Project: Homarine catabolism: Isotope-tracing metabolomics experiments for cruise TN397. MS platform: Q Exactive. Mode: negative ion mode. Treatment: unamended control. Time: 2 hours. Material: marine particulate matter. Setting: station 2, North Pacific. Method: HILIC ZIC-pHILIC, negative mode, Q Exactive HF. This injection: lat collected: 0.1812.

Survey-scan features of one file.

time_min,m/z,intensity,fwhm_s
6.02,112.0505,1.1e5,11
6.02,210.0783,1.0e5,15
6.02,192.0887,9.6e4,8
6.02,178.0727,8.6e4,5
6.02,248.7663,7.9e4,12
6.02,218.1046,7.1e4,17
6.02,152.0820,6.8e4,8
6.02,148.0701,6.7e4,7
6.02,147.0555,6.5e4,16
6.02,96.0192,6.4e4,15
6.02,149.0540,6.0e4,7
6.02,137.0710,5.6e4,13
6.02,223.0734,5.0e4,12
6.02,125.0538,4.9e4,7
6.03,152.0378,6.0e4,19
6.05,176.0572,5.8e4,24
6.06,166.0615,8.2e4,6
6.08,61.0037,8.9e4,24
6.08,105.9826,4.9e4,8
6.09,562.8744,6.5e4,6
6.09,243.0996,5.1e4,10
6.09,94.9308,4.6e4,6
6.11,152.0015,7.2e4,28
6.14,92.0494,1.2e5,35
6.14,159.0766,5.4e4,39
6.16,91.0389,2.5e5,16
6.16,293.1762,8.6e4,37
6.16,100.9844,7.2e4,15
6.16,115.0057,6.5e4,19
6.16,140.9851,4.3e4,10
6.19,160.0621,5.0e5,4
6.19,172.0621,4.5e5,4
6.19,200.0937,4.5e5,4
6.19,144.0558,4.5e5,4
6.19,94.0399,4.3e5,4
6.19,189.0776,4.2e5,4
6.19,202.0729,4.1e5,4
6.19,69.0082,4.1e5,5
6.19,225.0891,4.1e5,4
6.19,113.0345,4.0e5,4
6.19,161.0460,3.9e5,4
6.19,133.0398,3.9e5,4
6.19,67.0289,3.9e5,4
6.19,119.0240,3.8e5,4
6.19,99.0189,3.7e5,27
6.19,112.0505,3.7e5,4
6.19,125.0346,3.6e5,4
6.19,98.0236,3.5e5,4
6.19,117.0196,3.5e5,4
6.19,116.0243,3.4e5,5
6.19,94.0035,3.4e5,5
6.19,198.0781,3.2e5,4
6.19,126.0663,3.1e5,7
6.19,162.0777,3.0e5,4
6.19,174.0778,3.0e5,4
6.19,146.0351,3.0e5,4
6.19,151.0616,3.0e5,5
6.19,216.0887,3.0e5,4
6.19,137.0456,2.9e5,5
6.19,184.0623,2.9e5,4
6.19,190.0729,2.9e5,4
6.19,160.0508,2.9e5,4
6.19,161.0825,2.8e5,4
6.19,148.0619,2.8e5,4
6.19,94.0287,2.7e5,4
6.19,110.0712,2.7e5,6
6.19,127.0503,2.7e5,4
6.19,158.0463,2.7e5,4
6.19,139.0504,2.6e5,4
6.19,98.0348,2.6e5,4
6.19,140.0456,2.6e5,4
6.19,187.0618,2.5e5,4
6.19,152.0457,2.5e5,5
6.19,104.0243,2.4e5,4
6.19,154.0613,2.4e5,5
6.19,164.0822,2.4e5,4
6.19,173.0461,2.3e5,4
6.19,191.0933,2.3e5,5
6.19,80.0242,2.2e5,5
6.19,164.0458,2.2e5,4
6.19,93.0195,2.2e5,4
6.19,185.0827,2.2e5,4
6.19,193.0726,2.1e5,5
6.19,126.0298,2.1e5,5
6.19,137.0346,2.1e5,4
6.19,201.0778,2.1e5,5
6.19,115.0502,2.0e5,5
6.19,201.0890,2.0e5,6
6.19,183.0671,2.0e5,4
6.19,149.0824,1.9e5,5
6.19,108.0323,1.9e5,7
6.19,165.0774,1.9e5,4
6.19,147.0303,1.9e5,5
6.19,135.0302,1.8e5,4
6.19,204.0887,1.8e5,5
6.19,96.0080,1.7e5,4
6.19,141.0660,1.7e5,8
6.19,199.0733,1.7e5,5
6.19,158.0716,1.7e5,5
6.19,174.0665,1.7e5,4
